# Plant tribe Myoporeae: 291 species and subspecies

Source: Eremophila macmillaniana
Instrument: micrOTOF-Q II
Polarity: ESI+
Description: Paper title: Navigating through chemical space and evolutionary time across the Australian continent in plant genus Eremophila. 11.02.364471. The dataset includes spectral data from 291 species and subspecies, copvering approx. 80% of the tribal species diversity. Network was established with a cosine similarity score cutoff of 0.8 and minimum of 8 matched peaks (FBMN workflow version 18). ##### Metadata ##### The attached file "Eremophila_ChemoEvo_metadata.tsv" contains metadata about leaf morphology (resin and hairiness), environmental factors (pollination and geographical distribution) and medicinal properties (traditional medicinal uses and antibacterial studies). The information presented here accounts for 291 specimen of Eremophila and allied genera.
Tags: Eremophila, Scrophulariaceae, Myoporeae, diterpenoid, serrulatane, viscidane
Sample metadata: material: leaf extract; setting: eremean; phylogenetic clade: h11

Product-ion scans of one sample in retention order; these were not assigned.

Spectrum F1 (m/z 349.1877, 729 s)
85.028 9
95.046 11
107.086 6
109.099 5
119.086 8
139.076 9
149.096 7
157.098 5
159.115 7
163.075 17
163.146 6
165.087 6
173.131 6
189.125 5
191.109 6
201.162 15
219.171 22
229.160 14
245.191 15
247.169 100
248.171 11
257.151 7
263.201 19
269.194 9
271.205 5
273.183 7
285.189 7
287.201 33
288.207 6
291.191 10
303.191 7
305.209 37
315.195 21
317.208 5
331.186 5
333.208 28

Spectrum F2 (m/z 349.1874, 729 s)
95.048 8
95.085 7
99.046 9
119.085 6
121.099 6
139.075 10
147.080 6
151.079 6
159.118 7
163.073 13
165.092 6
173.092 6
175.147 6
201.132 6
201.166 10
203.144 6
219.174 17
227.144 7
229.158 13
245.187 15
247.169 100
248.172 8
263.203 13
271.169 8
273.144 7
273.180 10
285.184 11
287.201 27
289.176 6
291.196 13
303.191 10
305.210 35
313.181 6
315.192 15
331.186 9
333.205 24

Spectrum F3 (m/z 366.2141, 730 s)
99.044 28
107.050 6
139.090 11
147.075 7
151.075 8
159.116 12
167.075 7
177.125 6
215.144 10
217.116 10
219.140 12
233.150 6
243.173 6
245.166 9
253.157 6
254.178 6
257.144 8
257.196 6
271.172 18
273.143 13
273.192 7
285.182 15
289.177 19
291.159 15
295.185 6
303.193 58
304.194 15
305.212 6
305.235 9
307.211 8
313.181 31
314.190 11
331.189 100
332.192 22
333.204 9
349.206 13

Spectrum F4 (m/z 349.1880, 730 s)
69.035 12
95.050 18
95.086 9
99.045 19
107.084 10
133.104 11
139.075 19
151.075 15
159.117 17
161.095 10
163.074 18
177.160 9
217.118 11
219.136 13
219.172 19
227.139 10
229.158 20
243.173 10
245.185 15
247.168 100
257.156 10
261.186 14
263.206 19
269.191 10
271.166 14
273.183 12
285.185 24
287.201 29
291.158 15
291.193 16
303.194 38
305.212 38
313.183 21
315.193 24
331.191 27
333.203 21

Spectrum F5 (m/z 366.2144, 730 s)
93.073 5
95.047 9
99.043 23
139.040 6
139.073 13
167.098 5
177.126 5
199.148 10
201.131 5
217.121 16
219.140 12
233.155 5
243.175 5
245.150 4
253.172 5
255.144 4
257.151 4
261.184 5
271.169 15
272.177 5
273.148 9
274.154 6
285.187 19
286.187 8
289.179 10
291.165 9
303.196 63
304.197 10
305.205 8
307.188 6
313.178 27
314.180 6
331.189 100
332.193 29
349.196 20
350.221 6

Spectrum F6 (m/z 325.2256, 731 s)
71.048 15
81.070 32
85.064 24
95.050 14
95.085 19
97.102 15
99.044 77
105.071 18
107.084 21
109.102 37
119.087 16
121.100 25
123.118 17
131.087 20
133.101 15
137.095 16
145.105 14
147.116 29
149.132 16
159.118 17
161.133 22
163.147 15
173.135 42
189.168 16
207.175 25
213.162 29
215.143 14
229.182 18
231.173 32
243.211 16
261.222 31
271.205 62
272.209 16
279.233 22
289.216 100
290.223 22

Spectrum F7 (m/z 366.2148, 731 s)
95.048 10
99.044 21
113.062 5
115.038 5
123.082 6
125.058 4
139.074 13
151.077 5
159.116 11
199.152 6
201.129 6
217.118 8
217.157 5
219.139 7
227.140 5
243.169 7
245.150 8
253.163 7
255.136 4
261.184 6
271.170 14
272.166 5
273.154 10
285.187 15
289.176 13
291.159 13
303.196 64
304.201 13
313.176 32
314.177 8
331.191 100
332.194 25
333.190 5
349.203 16
350.199 5

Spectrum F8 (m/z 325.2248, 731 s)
81.071 14
83.087 10
85.065 15
95.049 12
95.085 24
97.101 10
99.045 53
107.084 9
109.100 25
111.080 9
121.100 12
123.117 12
131.083 21
133.101 14
149.098 11
149.134 11
159.117 12
161.134 19
163.148 10
171.118 16
173.130 32
189.163 16
207.173 20
211.145 12
213.163 26
229.157 11
229.188 10
231.173 26
243.210 10
261.223 14
271.206 42
272.207 10
279.234 15
289.215 100
290.217 20
307.225 11

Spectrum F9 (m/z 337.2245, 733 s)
81.069 21
83.085 20
95.048 28
95.084 32
105.071 30
107.084 23
109.100 32
111.080 20
119.085 41
121.102 29
131.088 21
133.102 30
137.096 29
145.102 20
147.118 33
149.097 38
159.119 27
161.131 39
173.132 63
177.126 18
179.141 29
185.132 20
187.147 23
189.130 21
203.143 32
215.179 100
225.164 30
233.188 85
235.161 21
243.176 23
261.188 34
273.222 40
283.202 27
291.231 65
301.214 60
319.226 56

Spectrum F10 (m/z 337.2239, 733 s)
81.070 24
95.085 17
105.071 21
107.085 18
109.101 32
119.086 27
121.100 39
131.085 23
133.103 19
137.096 23
145.102 28
147.116 30
149.094 31
153.127 23
159.117 32
161.133 34
173.131 44
175.147 17
179.143 26
185.133 19
187.148 17
203.142 30
213.161 18
215.179 68
216.182 16
225.162 26
233.190 100
234.191 23
243.174 30
255.208 18
261.183 39
273.220 36
283.204 34
291.231 61
301.216 86
319.226 53

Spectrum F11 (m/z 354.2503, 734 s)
95.049 6
109.097 8
119.085 7
131.085 8
133.102 6
137.094 8
149.099 6
153.129 7
159.117 9
161.131 10
173.132 17
179.145 10
185.134 6
187.143 5
189.131 6
203.144 12
213.159 5
215.178 23
225.161 10
227.175 6
233.191 29
235.172 8
243.174 6
255.208 10
261.182 17
265.192 6
273.221 15
283.204 29
284.206 6
291.234 47
292.234 15
301.215 61
302.219 20
319.226 100
320.228 26
337.233 7

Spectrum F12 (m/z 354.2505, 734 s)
109.102 6
119.087 5
131.082 5
137.094 6
145.100 5
147.118 5
149.096 10
153.127 13
159.116 8
161.131 7
173.131 12
179.144 16
185.133 5
187.153 5
189.128 7
203.144 15
207.139 5
213.164 8
215.178 19
216.184 5
225.162 7
233.190 29
243.174 17
245.228 6
259.202 6
261.185 15
265.195 6
273.221 16
283.202 31
291.232 44
292.232 16
301.216 88
302.220 20
319.224 100
320.233 24
337.238 5

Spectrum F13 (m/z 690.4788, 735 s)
319.225 6
337.236 100
338.240 21
354.263 19

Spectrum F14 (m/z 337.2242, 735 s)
81.069 16
95.085 17
105.069 15
107.085 17
109.101 17
119.086 25
121.100 28
131.086 17
133.101 23
137.095 21
143.084 15
145.101 19
147.117 26
149.096 24
153.127 18
159.116 29
161.131 30
173.132 41
179.143 27
185.131 17
187.147 16
203.143 24
213.164 14
215.178 66
225.162 24
233.190 100
234.193 15
243.174 29
255.210 16
261.184 31
273.219 34
283.205 31
291.231 54
301.216 73
302.220 15
319.226 54

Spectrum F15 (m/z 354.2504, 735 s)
97.065 5
109.104 4
119.086 6
121.103 4
137.097 6
147.116 4
149.097 6
153.128 9
159.117 7
161.133 7
173.133 13
179.144 11
187.149 6
189.130 7
203.145 9
213.160 7
215.179 20
216.182 6
225.165 8
233.189 27
234.195 6
235.169 5
243.172 10
255.213 8
261.187 12
273.221 14
283.207 20
284.207 5
291.232 38
292.232 11
301.217 67
302.221 16
319.227 100
320.227 16

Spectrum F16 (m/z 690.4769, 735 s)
319.227 7
337.238 100
338.241 22
354.262 18
355.269 4

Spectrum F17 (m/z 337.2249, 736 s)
81.070 13
83.085 12
95.085 15
105.070 12
107.085 15
109.101 21
119.086 20
121.101 27
131.085 16
133.102 17
137.097 17
145.101 18
147.116 24
149.096 20
153.127 14
159.116 26
161.132 24
173.133 36
179.142 22
185.133 17
187.148 15
203.142 22
213.165 14
215.179 61
225.164 20
233.190 100
234.195 15
243.174 24
255.211 13
261.185 30
273.221 28
283.205 26
291.231 41
301.216 65
302.219 15
319.227 43

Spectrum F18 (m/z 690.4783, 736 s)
319.226 7
337.237 100
338.240 22
354.265 18

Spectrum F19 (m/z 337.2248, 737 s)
81.069 15
95.085 15
105.070 14
107.085 15
109.101 18
119.086 19
121.101 24
131.085 17
133.101 22
137.095 17
143.086 12
145.101 21
147.117 26
149.096 20
153.127 17
159.116 27
161.132 25
173.132 42
179.143 23
185.133 16
187.148 16
203.143 23
213.163 13
215.178 63
225.163 21
233.190 100
234.193 18
243.174 25
255.210 13
261.185 31
273.221 28
283.205 27
291.231 46
301.216 72
302.218 14
319.227 48

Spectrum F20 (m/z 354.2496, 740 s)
95.050 4
109.101 5
121.101 6
133.098 4
137.096 5
149.097 9
153.127 11
159.117 8
161.131 7
173.132 12
179.142 15
185.132 6
187.146 4
189.126 5
203.144 9
213.162 7
215.180 21
216.181 4
225.162 11
233.189 28
235.169 7
243.173 9
255.208 5
261.185 13
265.196 5
273.220 15
283.203 21
284.208 5
291.230 41
292.234 8
301.215 66
302.220 17
319.226 100
320.228 24
321.227 5
337.239 7

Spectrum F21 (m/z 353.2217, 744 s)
95.049 10
107.087 10
111.083 8
119.087 8
121.098 8
135.118 9
147.117 9
149.099 10
153.126 12
173.134 13
179.102 12
179.140 12
187.148 10
189.126 7
203.140 9
213.163 11
215.179 26
221.153 8
225.166 8
231.172 8
233.189 30
243.207 16
245.227 8
247.172 11
261.218 21
262.235 7
271.203 11
273.216 13
283.209 23
289.216 32
291.230 48
301.214 81
302.218 16
317.208 10
319.227 100
320.231 19

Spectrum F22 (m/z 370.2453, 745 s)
95.083 5
109.103 4
179.106 14
221.153 9
243.211 11
245.230 6
261.219 16
262.226 5
271.209 11
289.216 100
290.220 18
307.227 19
317.210 4
335.216 8

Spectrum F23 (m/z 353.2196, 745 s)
81.069 14
95.087 20
105.067 14
111.080 17
121.100 13
135.114 21
147.117 21
149.094 25
149.134 12
159.116 15
161.132 22
163.111 14
163.145 11
175.144 15
177.125 14
177.162 11
179.118 17
187.151 15
189.124 15
215.185 16
221.159 19
233.192 34
243.210 25
261.220 34
271.204 30
273.223 18
283.203 27
284.199 11
289.216 93
290.211 17
291.232 39
301.216 85
302.216 15
317.211 16
319.228 100
320.226 14

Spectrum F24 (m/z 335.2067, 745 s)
95.086 22
105.068 30
107.085 40
109.101 38
119.085 43
121.101 26
131.084 24
133.100 42
137.100 30
143.083 26
145.100 47
147.115 42
149.096 24
149.133 22
159.117 40
161.133 34
163.073 36
163.146 30
173.133 56
175.145 27
179.141 29
187.146 26
213.164 25
215.178 48
225.167 22
233.190 100
243.176 30
243.202 24
261.186 48
271.206 38
273.218 24
283.205 28
289.212 31
291.235 64
301.215 78
319.224 53

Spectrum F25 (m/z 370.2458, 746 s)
111.113 4
123.117 5
179.107 11
191.147 5
221.154 7
243.213 8
245.222 5
261.222 16
271.206 14
289.216 100
290.222 19
307.227 22
308.227 5
317.209 5
335.223 10

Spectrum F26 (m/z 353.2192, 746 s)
81.072 10
95.087 15
105.070 9
111.080 10
121.101 11
123.114 12
133.106 10
137.131 11
147.116 17
149.131 10
159.117 12
161.130 17
173.131 15
175.149 13
177.126 10
179.111 24
187.149 12
191.139 13
193.120 11
193.157 12
215.179 15
221.153 30
233.185 21
243.207 30
244.214 9
245.227 10
261.220 37
271.206 21
289.216 100
290.223 19
291.232 30
301.215 31
302.223 12
317.202 11
319.223 35
320.230 9

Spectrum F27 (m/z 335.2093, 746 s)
69.068 23
81.070 27
93.068 26
95.086 42
105.070 39
107.085 42
109.102 30
119.084 34
121.100 49
131.087 25
133.102 24
137.097 46
147.081 26
147.115 52
149.095 47
149.132 24
157.100 29
159.117 54
161.100 24
161.132 59
163.073 42
173.132 50
187.144 29
189.166 30
203.146 23
215.181 49
233.188 100
243.212 48
261.185 41
261.219 27
271.204 46
273.220 33
289.213 47
291.232 37
301.215 44
319.231 43

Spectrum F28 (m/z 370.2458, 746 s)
179.105 10
221.153 10
243.209 9
245.228 5
261.224 16
271.204 11
289.214 100
290.219 16
307.225 22
308.228 4
335.224 7

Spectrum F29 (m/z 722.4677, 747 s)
307.226 4
335.219 24
336.224 4
353.233 26
354.235 6
370.258 100
371.263 21

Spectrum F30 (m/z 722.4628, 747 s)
335.221 26
336.221 6
353.231 28
354.231 5
370.258 100
371.261 23

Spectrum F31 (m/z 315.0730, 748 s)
67.056 4
79.053 5
93.067 8
105.070 9
109.097 9
109.120 4
119.084 4
133.099 6
135.044 8
145.099 10
147.080 7
147.115 6
159.120 4
173.132 5
285.040 8
299.055 9
300.062 100
300.185 4
301.066 19

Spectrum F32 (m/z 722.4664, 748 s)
335.223 14
336.231 5
353.234 33
354.227 10
370.258 100
371.264 16

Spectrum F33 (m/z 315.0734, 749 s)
129.070 5
299.049 5
300.061 100
301.068 17

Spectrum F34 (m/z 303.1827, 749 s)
69.067 8
81.072 9
83.098 5
91.058 5
93.072 5
95.086 8
97.063 5
105.070 22
106.074 5
107.084 5
109.067 4
109.099 7
115.052 8
121.105 7
125.129 10
131.084 11
133.065 100
134.061 9
135.116 6
137.139 5
147.082 5
153.127 10
159.115 5
161.104 4
161.129 4
163.075 12
173.095 7
173.130 9
174.098 6
187.115 4
201.124 5
245.193 5
257.193 5
267.180 4

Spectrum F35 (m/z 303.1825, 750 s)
69.069 11
79.053 5
81.068 4
83.088 5
91.055 6
95.085 7
105.069 18
109.098 7
131.047 7
133.065 100
134.067 8
135.079 7
145.101 4
147.082 5
153.127 10
163.075 5
173.130 6
257.187 5
285.181 4

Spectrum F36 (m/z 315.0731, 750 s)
285.041 7
299.059 6
300.062 100
301.070 19

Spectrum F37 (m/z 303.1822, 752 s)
69.070 6
79.054 5
95.085 7
105.069 25
107.087 4
109.099 5
115.054 6
125.130 4
131.084 6
133.065 100
134.067 13
135.118 5
151.114 4
153.127 15
173.099 7
285.192 4

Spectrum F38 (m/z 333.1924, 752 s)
69.067 13
77.037 11
95.084 20
105.068 10
109.102 11
121.063 10
121.103 10
123.118 10
137.056 23
147.080 13
159.120 11
161.058 15
161.089 11
163.078 9
163.145 10
165.092 11
173.099 11
173.132 11
175.074 14
175.155 11
189.128 11
201.164 10
203.146 9
213.160 13
229.154 11
233.153 33
243.185 10
243.209 9
259.167 11
269.192 16
271.204 20
287.201 100
288.200 29
289.212 15
315.197 20
317.212 23

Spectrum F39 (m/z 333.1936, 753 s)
69.071 12
93.068 5
95.088 8
105.070 7
109.100 9
119.084 8
133.100 7
137.061 5
147.080 13
151.104 5
161.059 15
161.094 8
161.129 10
162.104 5
163.075 10
173.131 9
175.076 7
175.104 7
187.111 8
189.123 10
199.149 6
203.142 10
213.125 7
215.144 7
229.163 7
233.156 25
241.210 5
257.180 7
259.170 9
269.192 20
271.207 7
287.200 100
288.205 19
289.210 9
315.192 15
317.212 13

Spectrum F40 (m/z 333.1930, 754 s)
67.053 5
69.068 9
79.059 5
95.086 10
107.085 7
109.099 6
119.086 6
121.065 7
121.101 6
131.085 6
137.059 11
147.077 9
151.149 11
161.059 15
161.133 6
163.076 10
173.095 5
175.072 7
187.110 7
189.090 8
189.127 7
199.108 6
201.125 6
203.142 6
217.119 6
229.161 8
231.130 9
233.151 19
241.191 5
269.192 14
271.203 8
287.200 100
288.207 18
289.213 9
315.196 12
317.212 14
